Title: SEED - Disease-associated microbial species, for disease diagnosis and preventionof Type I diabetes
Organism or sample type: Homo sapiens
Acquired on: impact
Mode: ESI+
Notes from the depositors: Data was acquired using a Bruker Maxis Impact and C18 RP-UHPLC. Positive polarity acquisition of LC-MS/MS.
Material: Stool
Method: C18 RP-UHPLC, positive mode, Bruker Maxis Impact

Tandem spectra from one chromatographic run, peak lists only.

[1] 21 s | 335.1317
95.0600 107
105.0326 77
149.0595 227
150.0612 138
168.1127 402
174.9914 74
179.0818 55
243.0819 98
310.0243 59
335.1306 999

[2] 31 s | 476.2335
97.0289 116
101.0591 215
113.0589 119
143.0699 999
144.0726 113
161.0811 223
167.0694 107
185.0805 362
240.0758 225
249.0813 256

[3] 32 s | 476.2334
101.0585 192
119.0704 114
127.0389 123
143.0699 999
144.0727 155
161.0803 221
185.0808 354
240.0754 188
249.0814 281
463.1796 133

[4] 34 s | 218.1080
105.0329 414
124.9904 143
131.0012 203
143.0021 239
156.1384 999
179.0044 215
197.0119 197
200.1655 174
215.0233 252
218.1081 971

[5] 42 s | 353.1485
133.0173 208
151.0282 195
174.9841 165
189.0442 320
191.0585 759
207.0533 293
209.0686 865
219.0541 999
237.0635 697
255.0463 169

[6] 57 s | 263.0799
118.0462 36
125.0973 18
144.0613 22
171.0858 72
180.0919 39
199.0650 32
217.0739 99
218.0783 46
235.0862 20
261.1305 999

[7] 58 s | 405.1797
181.0523 95
199.0640 440
217.0743 999
218.0779 115
227.0589 101
235.0850 304
245.0690 815
246.0736 71
263.0797 355
341.1642 58

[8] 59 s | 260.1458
118.0465 201
125.0949 84
127.0509 136
144.0615 163
162.0805 164
171.0854 999
180.0905 435
181.0532 100
199.0639 317
217.0736 583

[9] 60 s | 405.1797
181.0531 101
199.0638 451
217.0743 999
218.0776 79
227.0587 90
235.0848 338
245.0692 787
246.0732 81
263.0798 324
341.1617 50

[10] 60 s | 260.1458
118.0461 254
125.0963 166
127.0506 165
144.0616 210
162.0815 163
171.0857 999
180.0908 599
199.0636 325
217.0742 664
234.9509 150

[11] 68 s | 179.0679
81.0712 187
118.0466 256
131.0014 197
134.9428 225
136.1097 283
137.1130 199
138.9622 214
156.9754 233
174.9847 999
176.9786 535

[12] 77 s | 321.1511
139.0379 72
197.0090 76
215.0253 122
265.1886 65
303.1407 999
304.0040 88
304.1452 82
305.1518 74
319.1374 129
321.1519 412

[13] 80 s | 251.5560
121.0654 75
139.0385 255
174.9832 132
198.9290 90
203.0571 77
209.0113 68
216.9388 124
227.0227 119
234.9516 999
235.9530 96

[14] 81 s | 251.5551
110.9755 66
123.0444 79
139.0373 214
174.9858 81
198.9315 124
209.0133 62
216.9395 137
227.0224 120
234.9521 999
235.9492 93

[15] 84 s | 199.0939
84.9601 90
125.0012 163
138.9642 165
140.9574 100
156.9719 311
158.9700 305
174.9829 999
176.9793 626
192.9848 88
194.9907 185

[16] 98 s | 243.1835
81.0702 247
84.0808 295
95.0858 107
102.0909 999
103.0952 94
123.1163 462
128.1062 99
162.0558 114
210.0424 92
214.0854 98

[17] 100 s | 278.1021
131.0006 24
149.0217 66
174.9854 28
198.9302 132
216.9406 170
234.9515 999
235.9513 101
236.9491 81
252.9616 246
254.9634 36

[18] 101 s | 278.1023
105.0333 49
149.0239 44
198.9312 85
215.0613 44
216.9404 181
234.9516 999
235.9505 105
236.9503 102
252.9604 233
253.9607 46

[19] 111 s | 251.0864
107.0494 31
151.0338 32
151.0522 33
174.9846 44
183.0326 41
198.9305 103
215.0191 33
216.9394 155
234.9519 999
235.9507 49

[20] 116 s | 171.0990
68.9965 149
78.9982 54
84.9586 71
96.0215 71
111.0071 999
124.0154 82
126.0302 284
127.0355 55
134.9389 67
141.0541 297

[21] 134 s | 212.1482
81.0440 87
82.0520 268
95.0598 152
105.0344 186
142.9858 73
149.0596 143
165.1385 530
166.1417 97
193.1333 999
194.1369 180

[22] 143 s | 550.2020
240.0759 148
269.0963 86
301.0894 132
321.1030 151
330.1071 328
337.1064 999
338.1071 210
350.1220 241
365.1379 91
550.2034 230

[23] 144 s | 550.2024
233.0784 114
240.0758 92
269.0969 112
301.0905 117
321.1058 137
330.1076 314
337.1046 999
338.1095 187
350.1227 405
550.2006 237

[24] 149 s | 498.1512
115.0385 54
153.0542 199
154.0610 77
170.0565 63
185.0807 999
186.0836 93
194.0570 53
197.0807 81
209.0802 97
227.0913 94

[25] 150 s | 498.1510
153.0544 196
154.0616 71
170.0572 51
185.0808 999
186.0846 89
194.0576 57
197.0808 80
209.0808 85
227.0919 88
317.0836 52

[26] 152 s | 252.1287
102.0905 248
116.1065 364
169.0174 297
187.0280 305
191.1549 247
223.0296 375
234.1490 307
234.9523 999
241.0384 692
252.1247 289

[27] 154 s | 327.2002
89.0601 999
133.0855 543
193.1335 272
219.1509 270
221.1279 698
231.0561 204
237.1581 208
239.1390 757
309.1808 673
325.1628 568

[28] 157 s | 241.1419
74.9307 232
98.9755 315
105.0329 422
110.9751 999
126.0538 344
128.9856 928
146.9967 565
165.0077 324
217.0759 222
241.1418 994

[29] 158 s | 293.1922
81.0698 162
84.0808 162
102.0910 835
123.1171 430
128.1078 69
145.0494 631
202.1073 999
203.1110 119
228.1238 74
241.0389 68

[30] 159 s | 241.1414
74.9311 239
98.9747 214
105.0339 373
110.9756 868
126.0546 568
128.9853 999
146.9975 573
165.0080 257
217.0747 319
241.1421 938

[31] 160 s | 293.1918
84.0811 130
102.0916 553
121.0654 271
123.1158 480
145.0492 590
159.0907 140
202.1082 999
215.0238 157
275.1047 141
291.1313 320

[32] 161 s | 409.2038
307.1202 49
313.1355 48
325.1334 100
331.1430 42
343.1434 214
361.1539 59
391.1945 937
392.1977 174
407.1893 523
409.2030 999

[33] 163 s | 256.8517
81.0700 203
84.0803 176
95.0849 101
102.0910 999
103.0941 84
123.1166 415
128.1068 140
145.0499 486
202.1081 436
234.9518 184

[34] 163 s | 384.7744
84.0803 127
95.0854 160
102.0915 999
123.0800 153
123.1168 303
128.1066 123
145.0496 130
202.1078 457
207.1395 148
284.1874 118

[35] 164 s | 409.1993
124.0368 22
237.1085 40
261.1222 23
347.1703 34
391.1458 31
391.1948 747
392.1997 149
393.1989 23
407.1894 412
409.1992 999

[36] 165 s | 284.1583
172.0618 97
177.1383 458
191.1537 241
219.1506 162
223.1454 156
237.1577 233
247.1444 403
265.1435 999
266.1482 192
284.1578 269

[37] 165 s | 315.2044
102.0907 131
105.0337 401
149.0594 999
177.1389 131
223.1445 220
244.1554 125
277.1933 446
295.2029 345
313.1704 145
313.2120 248

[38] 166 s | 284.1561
109.0749 59
165.0907 62
172.0623 73
215.0597 94
233.0694 105
247.1415 72
265.1432 999
265.1947 59
266.1458 199
284.1552 355

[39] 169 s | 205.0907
100.9911 454
119.0009 582
137.0112 420
139.0519 654
145.0179 470
161.0654 598
163.0280 999
181.0385 709
183.0786 358
189.0441 449

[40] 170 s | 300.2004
99.0443 342
102.0913 223
115.0384 217
123.1170 510
143.0947 770
145.0497 771
159.0652 446
202.1078 999
216.1235 860
245.1515 426

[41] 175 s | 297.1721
193.0439 114
215.0218 116
223.0281 163
233.1660 320
241.0416 113
261.1615 835
262.1622 108
279.1714 499
295.1537 142
297.1730 999

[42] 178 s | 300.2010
99.0445 193
102.0918 979
123.1172 555
145.0497 503
159.0658 304
202.1085 999
213.0448 379
216.1239 455
231.0554 854
249.0660 509

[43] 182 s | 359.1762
105.0340 44
163.0755 40
181.0541 70
199.0654 365
215.0594 58
217.0759 883
218.0781 68
233.0708 89
235.0865 999
236.0903 88

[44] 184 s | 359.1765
105.0339 46
181.0545 63
199.0651 336
200.0700 35
215.0600 73
217.0760 972
218.0803 58
233.0710 132
235.0869 999
236.0907 89

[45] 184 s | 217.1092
95.0608 469
122.0952 322
134.0963 414
149.0133 200
155.0714 274
181.0571 228
197.0145 263
199.0652 999
203.0590 281
215.0246 291

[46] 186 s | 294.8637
81.0699 231
84.0820 240
99.0432 239
102.0915 883
123.1173 652
145.0505 890
159.0667 300
202.1085 999
216.1262 332
279.1728 237

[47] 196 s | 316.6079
98.9759 322
105.0346 446
116.9861 231
128.9872 257
149.0608 999
159.0818 211
167.0714 557
181.0510 471
187.0777 286
249.1154 389

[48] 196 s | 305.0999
119.0864 230
136.0764 383
159.1182 737
164.0719 553
167.0703 189
181.0506 999
182.0546 307
203.1465 220
237.0315 264
247.0889 254

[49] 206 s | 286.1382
125.0609 999
165.1412 235
181.1339 341
193.1363 219
209.1212 612
229.0960 253
245.0731 275
251.1294 239
257.1009 652
286.1394 242

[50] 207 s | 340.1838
89.0609 372
164.0732 419
207.0555 536
233.0739 483
240.0855 400
251.0840 674
277.1005 342
315.6631 366
337.6762 999
340.1842 742

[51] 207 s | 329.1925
89.0610 401
105.0342 193
149.0625 999
202.1122 199
203.0603 191
247.0890 232
263.1777 321
281.1919 284
301.0381 346
327.2351 434

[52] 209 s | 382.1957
195.1019 334
211.0973 326
245.0739 572
248.1418 302
263.0846 477
349.1890 301
365.2022 298
379.6884 488
380.1891 301
382.1958 999

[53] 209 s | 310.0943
209.0518 119
227.0636 326
245.0734 999
263.0842 599
275.2146 271
291.2151 107
293.2268 196
307.1557 147
308.1615 497
308.2259 102

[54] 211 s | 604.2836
227.0633 86
245.0743 293
246.0777 25
263.0851 526
264.0886 50
281.0957 29
415.1722 999
416.1758 198
417.1769 45
433.1829 43

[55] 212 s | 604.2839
227.0631 93
245.0742 314
246.0775 30
263.0851 599
264.0888 55
281.0959 34
415.1722 999
416.1758 197
417.1768 42
433.1830 45

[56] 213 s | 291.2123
124.1143 77
132.0828 266
133.0893 60
134.0981 123
152.1098 239
160.0787 351
170.1206 999
171.1236 84
178.0892 743
179.0924 68

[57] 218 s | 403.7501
89.0615 999
133.0888 984
144.0809 231
177.1160 455
207.0604 183
218.1054 161
233.0774 250
251.0866 297
277.1014 321
381.2055 210

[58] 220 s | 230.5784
77.0407 80
95.0516 99
105.0365 999
106.0402 96
149.0637 551
150.0673 69
160.9956 174
179.0065 359
197.0180 550
215.0289 696

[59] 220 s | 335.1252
105.0363 850
149.0638 178
163.0325 220
179.0067 262
197.0179 404
207.0600 158
215.0289 505
230.0770 999
267.0619 407
285.0731 449

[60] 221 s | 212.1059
77.0409 71
95.0517 87
105.0366 999
106.0399 110
149.0638 519
150.0673 69

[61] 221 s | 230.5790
77.0411 80
95.0518 100
105.0368 999
106.0404 91
149.0643 497
150.0675 58
160.9961 150
179.0073 328
197.0184 494
215.0294 606

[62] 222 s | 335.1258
105.0366 888
149.0642 200
163.0329 220
179.0072 276
197.0186 430
207.0605 166
215.0294 516
230.0777 999
267.0627 408
285.0737 475

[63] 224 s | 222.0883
77.0417 100
95.0511 171
105.0372 918
137.0486 106
149.0637 237
163.0299 137
181.0404 533
199.0516 999
200.0537 109
207.0592 107

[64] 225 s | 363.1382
105.0361 893
186.0672 531
195.0713 753
197.0175 581
204.0689 780
215.0291 999
267.0618 513
285.0731 741
353.1149 825
361.1848 776

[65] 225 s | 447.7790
89.0619 856
133.0891 999
144.0808 337
149.0637 178
177.1166 557
221.1449 198
233.0844 865
234.0878 462
235.0910 386
277.1039 163

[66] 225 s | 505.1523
180.1054 416
215.0297 350
233.0853 600
267.0616 502
285.0727 650
295.0561 483
301.1044 407
333.1531 362
502.2866 999
503.2973 502

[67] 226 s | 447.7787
89.0620 999
133.0888 927
177.1176 467
180.1059 281
233.0844 673
234.0879 318
235.0904 355
259.1225 270
301.1060 242
445.2506 423

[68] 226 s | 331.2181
105.0364 60
121.0688 16
123.0475 28
149.0636 163
150.0661 25
247.0944 17
257.1134 16
301.1060 40
329.2031 33
331.2186 999

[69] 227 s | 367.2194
247.0883 47
301.1019 76
319.0886 46
347.0809 40
349.2076 245
349.2577 37
365.1677 59
365.2038 247
365.2413 77
367.2186 999

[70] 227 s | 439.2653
180.1057 52
231.1065 107
233.0846 999
234.0872 45
283.0935 47
301.1042 157
315.1791 47
317.1962 80
319.1179 68
437.2627 258

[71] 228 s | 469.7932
89.0620 791
133.0894 999
144.0813 262
177.1171 572
233.0820 214
261.1173 263
277.1035 172
344.1829 185
345.1898 223
467.2754 351

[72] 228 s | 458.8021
89.0623 695
133.0893 665
177.1183 255
232.0781 356
233.0842 999
249.1526 232
251.1686 575
301.1048 336
331.1746 358
457.2524 340

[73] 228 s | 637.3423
343.1756 373
344.1831 999
345.1864 217
469.2712 225
470.2747 84
512.2549 143
633.8604 271
634.3612 189
634.8635 56
637.3424 519

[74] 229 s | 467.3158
89.0618 890
133.0896 999
144.0813 302
177.1174 643
180.1073 474
233.0826 290
344.1807 591
345.1891 484
447.1088 302
465.2626 485

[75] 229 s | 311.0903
92.0520 243
108.0472 401
154.0655 115
155.0731 86
156.0159 444
156.0813 999
173.0627 87
218.0295 74
245.1107 139
311.0907 200

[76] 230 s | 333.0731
105.0366 368
149.0639 999
191.0647 162
197.0185 197
209.0760 332
215.0289 360
229.1381 134
257.1357 584
331.2179 340
333.0727 782

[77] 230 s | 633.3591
89.0625 55
133.0893 65
343.1751 85
344.1836 231
437.2471 45
469.2715 49
630.3502 370
630.8510 217
631.3541 91
633.3588 999

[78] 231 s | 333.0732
105.0364 427
149.0634 999
191.0650 282
197.0186 226
209.0753 210
215.0275 327
257.1369 560
285.1351 281
331.2199 180
333.0735 688

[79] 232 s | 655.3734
89.0625 34
133.0898 54
437.2496 35
481.2763 39
525.3038 28
652.3647 300
652.8667 203
653.3679 104
653.8699 32
655.3740 999

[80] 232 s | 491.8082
89.0621 489
133.0893 767
177.1176 429
180.1072 377
293.1639 234
303.1479 269
397.0284 223
474.3736 999
475.3782 251
489.2785 567

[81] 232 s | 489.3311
89.0623 322
133.0907 576
177.1182 285
180.1088 619
233.0860 354
293.1639 261
303.1501 400
345.1567 336
474.3725 999
487.2826 342

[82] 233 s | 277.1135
160.1173 133
162.0957 109
191.0670 71
209.0760 123
215.0290 80
216.9493 93
234.9592 372
252.9712 117
260.2097 65
277.1137 999

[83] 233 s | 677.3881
89.0622 46
133.0902 56
393.2222 36
437.2510 49
481.2780 43
674.3795 383
674.8810 259
675.3837 120
675.8864 40
677.3889 999

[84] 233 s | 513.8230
89.0623 550
133.0905 999
144.0814 292
166.0945 179
177.1177 558
180.1067 141
221.1458 132
233.0854 141
386.2557 256
511.2722 128

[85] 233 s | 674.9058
89.0624 629
133.0902 999
177.1185 377
261.1397 177
305.1674 221
349.1942 236
393.2214 277
437.2506 376
481.2779 364
525.3044 225

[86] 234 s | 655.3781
89.0625 238
133.0900 343
177.1166 95
180.1070 94
343.1749 109
437.2526 86
652.3690 400
652.8662 217
653.3768 153
655.3759 999

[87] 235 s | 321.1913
83.0880 164
108.0838 704
126.0947 371
136.0798 782
150.0961 999
168.1074 872
178.0917 485
196.1028 319
233.1732 94
275.1838 87

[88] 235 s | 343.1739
105.0369 251
131.0901 63
163.0811 231
181.0536 95
207.0422 70
209.2068 74
315.0584 85
315.1777 88
341.2754 84
343.1754 999

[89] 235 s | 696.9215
89.0624 548
133.0902 999
177.1178 358
261.1400 159
305.1680 205
349.1967 261
393.2232 268
437.2501 339
481.2782 390
525.3074 264

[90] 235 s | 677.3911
89.0625 178
133.0900 276
177.1177 92
181.0551 252
377.1515 82
481.2785 98
674.3809 387
674.8843 244
675.3840 163
677.3892 999

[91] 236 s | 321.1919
83.0877 141
108.0840 745
126.0959 317
136.0801 738
150.0968 999
151.0999 102
168.1077 736
178.0927 370
196.1040 233
275.1854 86

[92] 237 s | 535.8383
89.0626 710
133.0894 831
144.0823 221
166.0958 182
177.1187 438
180.1077 999
233.0862 234
277.1052 195
533.3164 660
534.3323 294

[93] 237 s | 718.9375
89.0628 542
133.0902 999
177.1178 406
181.0556 249
305.1675 212
349.1964 230
393.2235 244
437.2511 238
481.2793 305
525.3070 224

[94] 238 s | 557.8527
89.0627 665
133.0902 999
144.0819 290
155.1049 138
166.0962 236
177.1185 620
180.1084 275
188.1097 155
221.1459 200
277.1056 190

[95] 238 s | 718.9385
89.0629 629
133.0905 999
177.1182 479
181.0560 192
349.1961 194
393.2230 259
437.2518 296
481.2784 378
525.3079 270
569.3339 173

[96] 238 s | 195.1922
95.0638 169
96.0706 48
109.0802 50
125.1095 35
138.1199 347
139.1267 87
151.1276 59
152.1359 241
153.1400 42
195.1926 999

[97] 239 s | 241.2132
79.0568 144
81.0728 795
84.0839 268
95.0882 372
121.1054 156
123.1213 999
140.1481 206
165.1448 137
167.0915 371
203.0666 140

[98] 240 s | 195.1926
95.0639 257
96.0693 39
107.0520 41
135.0477 61
138.1197 312
139.1274 78
151.1270 102
152.1360 416
174.9900 69
195.1924 999

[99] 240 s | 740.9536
87.0468 167
89.0634 758
133.0905 999
177.1184 396
349.1973 137
393.2249 185
437.2530 219
481.2837 222
503.2804 192
525.3087 262

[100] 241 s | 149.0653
77.0413 258
95.0527 255
105.0393 999
106.0402 66
135.1090 27
149.0652 154

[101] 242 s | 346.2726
105.0372 297
109.1044 728
125.1003 514
137.1036 270
142.1271 472
155.1124 734
160.1397 645
173.1236 740
196.1411 999
346.2701 599

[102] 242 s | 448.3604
128.0749 69
161.1387 30
180.1080 25
233.0876 36
273.2308 28
428.3330 45
430.3490 999
431.3531 313
432.3569 51
445.3319 31

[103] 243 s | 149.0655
77.0416 165
95.0523 255
105.0392 999
106.0476 35
149.0678 126

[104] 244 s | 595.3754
343.1809 95
344.1883 215
345.1962 488
346.1999 106
468.2710 49
469.2772 47
470.2866 999
471.2899 311
593.3607 101
595.3765 885

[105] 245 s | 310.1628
95.0902 149
123.0870 118
145.1072 135
159.1227 108
192.1452 115
225.1243 106
263.0899 102
292.2397 999
293.2391 244
308.2373 138

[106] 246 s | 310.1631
105.0735 52
107.0899 62
119.0905 59
192.1458 50
194.1638 68
264.2450 101
290.2230 184
292.2418 999
293.2400 166
308.2349 117

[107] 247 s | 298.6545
83.0895 809
126.0969 999
166.0932 954
180.1093 565
211.0813 543
216.1171 587
217.0854 510
221.2124 508
225.1247 900
285.1733 843

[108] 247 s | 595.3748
126.0961 27
166.0928 35
180.1092 18
344.1874 28
345.1958 506
346.1987 122
470.2853 999
471.2885 318
472.2909 42
595.3748 664

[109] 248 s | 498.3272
233.1626 419
315.2452 999
327.2074 441
339.2477 400
369.2206 519
375.2697 756
385.2537 453
387.2338 470
403.2670 395
445.2792 516

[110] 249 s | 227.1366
79.0573 351
93.0726 437
95.0894 533
105.0372 999
105.0742 320
135.1226 498
145.1065 552
149.0655 665
163.1174 381
174.9918 480

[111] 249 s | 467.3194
161.1389 831
173.1397 747
187.1556 957
233.1625 919
243.1478 783
266.1128 656
301.2651 760
303.1706 647
361.2879 999
465.2659 774

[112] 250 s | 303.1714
120.0868 65
121.0937 59
137.1105 71
160.1068 56
180.1090 999
181.1099 71
217.1104 60
247.0956 56
259.1874 68
290.2276 56

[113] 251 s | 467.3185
145.1064 590
161.1386 598
173.1392 652
187.1552 776
233.1623 999
243.1471 782
266.1128 930
361.2872 758
465.2651 696
465.3004 629

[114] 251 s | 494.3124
180.1084 29
396.3416 523
397.3444 151
398.3498 24
414.3531 999
415.3562 319
416.3604 43
461.2719 12
491.2913 20
494.3127 200

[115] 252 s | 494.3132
180.1080 73
396.3420 542
397.3460 184
398.3537 43
414.3532 999
415.3564 324
416.3620 46
461.2714 42
491.2846 44
494.3128 171

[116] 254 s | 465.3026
180.1091 994
207.1556 295
227.1348 292
271.0950 517
289.1083 947
339.1852 313
345.1588 688
383.6898 450
462.2819 297
463.2850 999

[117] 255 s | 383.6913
107.0519 116
263.2210 127
363.2787 206
368.6862 173
374.6853 353
375.1898 204
381.2071 104
381.2399 140
381.2890 999
383.6921 792

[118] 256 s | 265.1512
79.0580 246
105.0736 338
131.0915 290
152.1369 419
207.1945 999
221.2113 307
249.1532 822
249.2072 645
249.2405 334
265.1502 582
